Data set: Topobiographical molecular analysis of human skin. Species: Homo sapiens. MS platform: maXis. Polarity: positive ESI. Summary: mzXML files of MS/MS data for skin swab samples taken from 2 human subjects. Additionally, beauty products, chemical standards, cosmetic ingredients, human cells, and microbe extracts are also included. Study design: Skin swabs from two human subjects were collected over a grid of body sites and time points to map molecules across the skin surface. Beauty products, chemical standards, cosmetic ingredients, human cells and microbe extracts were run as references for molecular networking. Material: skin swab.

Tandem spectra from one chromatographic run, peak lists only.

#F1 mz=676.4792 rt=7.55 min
133.0827:348 199.1739:333 227.1995:999 228.2093:515 255.2328:393 283.2591:590 326.9242:348 337.0269:378 415.2604:333 643.8917:333 668.0882:393 674.1038:424 674.4020:409 674.4549:409

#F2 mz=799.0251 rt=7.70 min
133.0849:260 171.1386:184 177.1126:159 199.1685:866 227.2021:999 228.2029:334 255.2330:365 375.2066:119 572.0047:76 757.9662:91 788.5214:76 795.9500:93 796.5363:648 797.0347:705

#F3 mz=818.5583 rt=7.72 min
109.1004:45 133.0864:85 171.1378:66 199.0951:44 199.1696:361 227.2009:440 228.2073:92 243.1181:45 255.2320:158 393.2088:60 779.4813:48 810.0410:50 810.5357:53 818.5470:999

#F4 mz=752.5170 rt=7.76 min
133.0859:120 171.1385:259 177.1146:123 199.1685:665 200.1736:154 227.1991:775 228.2010:214 243.1220:120 255.2331:180 415.2631:107 437.2451:101 743.9953:151 744.4965:110 752.5063:999

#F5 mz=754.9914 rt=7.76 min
133.0831:123 171.1379:96 199.1690:922 200.1745:91 227.2010:782 243.1279:91 255.2316:387 305.1588:91 481.2594:159 744.4919:118 744.9986:104 752.5101:604 753.0092:686 754.9834:999

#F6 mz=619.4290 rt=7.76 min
99.0454:68 171.0731:85 171.1390:544 172.1445:88 175.0984:68 178.9605:82 227.2021:999 228.2048:323 311.2928:459 337.1106:78 559.5533:71 567.7094:71 612.4023:95 619.4219:979

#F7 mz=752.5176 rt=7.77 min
155.1412:62 171.1375:72 199.1698:550 200.1752:84 227.2001:694 228.2058:148 255.2333:334 327.2226:60 331.1889:84 743.9949:136 745.4785:60 749.4798:60 750.4552:86 752.5116:999

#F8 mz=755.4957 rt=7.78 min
133.0872:112 171.1372:143 199.1707:583 200.1725:114 227.2013:999 228.2062:145 255.2326:300 256.2359:120 744.4932:155 746.4740:114 752.5056:667 753.0095:471 753.5109:459 755.4886:795

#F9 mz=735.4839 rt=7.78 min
133.0865:177 171.1421:293 183.1752:172 199.1701:633 200.1716:232 227.2007:887 228.2039:172 255.2309:271 724.4496:172 732.0176:172 732.4988:146 732.9714:999 733.4758:728 733.9727:853

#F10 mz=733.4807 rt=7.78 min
133.0869:180 155.1424:133 199.1700:458 200.1706:225 227.2007:683 255.2324:275 256.2335:154 722.4747:171 725.4711:124 730.5005:582 730.9196:118 730.9984:585 731.4960:234 733.4737:999

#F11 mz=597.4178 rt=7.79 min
109.0992:43 127.1136:99 137.0628:40 166.0912:38 171.1382:283 172.1412:38 227.2022:440 228.2046:124 311.2939:76 347.2276:41 475.2985:40 592.0579:48 592.3982:45 597.4114:999

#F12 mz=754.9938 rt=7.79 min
137.0553:99 171.1376:239 199.1696:553 200.1724:117 227.2023:675 228.2068:94 255.2323:311 256.2368:101 743.9948:256 744.9902:97 746.4801:87 752.5090:776 753.0107:569 754.9846:999

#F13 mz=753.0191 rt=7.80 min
133.0869:127 171.1372:171 172.1409:72 199.1695:497 200.1783:132 227.2010:620 228.2034:157 255.2329:287 256.2308:129 743.9937:99 746.9882:88 747.4742:86 751.4773:81 753.0106:999

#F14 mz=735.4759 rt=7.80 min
131.0698:102 171.1386:178 178.1131:70 199.1690:256 200.1735:75 201.1125:65 227.2037:431 228.2015:137 255.2345:178 256.2360:94 437.2473:81 732.4329:264 732.9734:999 733.4744:741

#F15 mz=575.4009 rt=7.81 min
105.0355:65 133.0862:160 171.1386:483 199.1696:68 227.2005:561 228.2031:143 311.2950:155 312.3006:85 385.2585:68 391.1971:70 567.8871:128 568.3857:78 570.3698:75 575.3945:999

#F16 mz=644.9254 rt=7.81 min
109.1032:109 121.0984:76 124.0766:76 137.0557:76 227.2012:79 291.1396:99 311.2940:943 312.2961:337 313.2988:76 634.4275:185 641.4146:83 642.4452:999 642.9434:659 644.9196:741

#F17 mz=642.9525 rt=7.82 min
111.0422:62 122.0674:70 171.1380:60 177.1103:82 199.1709:90 227.2014:137 289.0165:60 311.2937:999 312.2973:224 452.2313:60 633.9233:145 634.4387:147 634.9294:67 641.4398:85

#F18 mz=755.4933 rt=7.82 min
133.0843:330 171.1395:645 199.1702:387 217.1028:177 227.2009:899 228.2012:301 255.2325:454 744.0027:167 744.5029:143 746.9886:186 752.5084:999 753.0068:989 753.5089:636 755.4896:937

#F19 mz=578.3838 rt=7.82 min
171.1374:519 172.1429:102 217.1087:72 218.1000:81 227.2005:999 228.2057:144 311.2951:159 312.3033:102 567.3843:90 570.8657:81 575.3919:570 575.8989:711 576.3958:531 578.3752:660

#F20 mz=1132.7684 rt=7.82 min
162.1256:61 171.1362:542 172.1409:100 227.1996:999 228.2054:150 262.1522:61 309.2671:58 311.2873:64 753.3401:64 757.9911:72 880.3784:64 916.3510:70 962.3652:64 1132.7559:952

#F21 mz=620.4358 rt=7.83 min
95.0827:27 111.0432:36 122.0651:30 133.0847:82 177.1113:47 311.2954:608 312.2957:168 467.7301:32 611.9171:90 612.4155:114 612.9279:73 613.4322:32 614.4005:60 620.4278:999

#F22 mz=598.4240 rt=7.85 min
111.1177:47 133.0869:60 137.1325:39 227.2018:108 261.1261:39 311.2939:928 312.2977:185 589.9051:207 590.4022:94 590.9047:79 592.3806:91 598.4163:999

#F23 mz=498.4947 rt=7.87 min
96.0900:131 102.0919:115 171.1361:229 199.1686:666 200.1726:186 227.2002:999 229.2076:131 249.0047:109 255.2315:197 394.3538:115 411.7554:126 449.7704:109 467.1249:115 477.8291:131

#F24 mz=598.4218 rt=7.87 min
127.1159:49 144.0786:53 149.1347:51 155.0734:63 156.1780:59 171.1373:77 227.2028:155 311.2947:999 312.3001:90 347.1685:61 589.9053:167 590.9016:77 591.4034:53 598.4201:416

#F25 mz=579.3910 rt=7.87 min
133.0842:63 171.1409:61 311.2956:999 312.2972:267 313.2990:75 567.8918:143 568.3937:127 568.8975:46 570.8707:73 576.4033:381 576.9050:379 577.4080:236 579.3834:652

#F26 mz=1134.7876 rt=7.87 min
111.0487:68 227.1996:119 228.1988:62 280.1528:68 309.2765:93 311.2952:999 312.3009:333 566.8150:62 581.0943:71 697.4960:68 956.5347:68 969.6271:65 1093.8099:65 1134.7717:917

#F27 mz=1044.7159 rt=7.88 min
100.0472:32 109.0963:25 111.0487:23 171.1368:413 172.1438:32 199.1689:59 227.2007:522 228.2027:128 311.2909:65 371.1741:25 597.5908:26 931.2598:22 1042.5651:25 1044.7034:999

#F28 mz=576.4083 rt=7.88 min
133.0882:42 138.0608:25 171.1365:48 227.2030:29 311.2944:588 312.2962:141 437.2413:28 438.2291:28 567.8891:192 568.3964:133 570.3617:63 570.8681:90 571.3752:24 576.4041:999

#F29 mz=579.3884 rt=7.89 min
133.0856:54 227.2050:91 311.2942:999 312.2950:188 313.3037:59 567.8911:94 568.3923:89 570.3687:201 570.8625:118 571.3780:69 576.4051:494 576.9086:457 577.4108:242 579.3830:445

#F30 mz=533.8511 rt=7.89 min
109.1005:139 127.1114:116 171.1373:391 227.1999:669 311.2943:999 312.2961:203 522.8466:116 523.8702:223 524.3605:101 526.3469:200 527.3430:113 531.3680:382 531.8729:348 533.8503:805
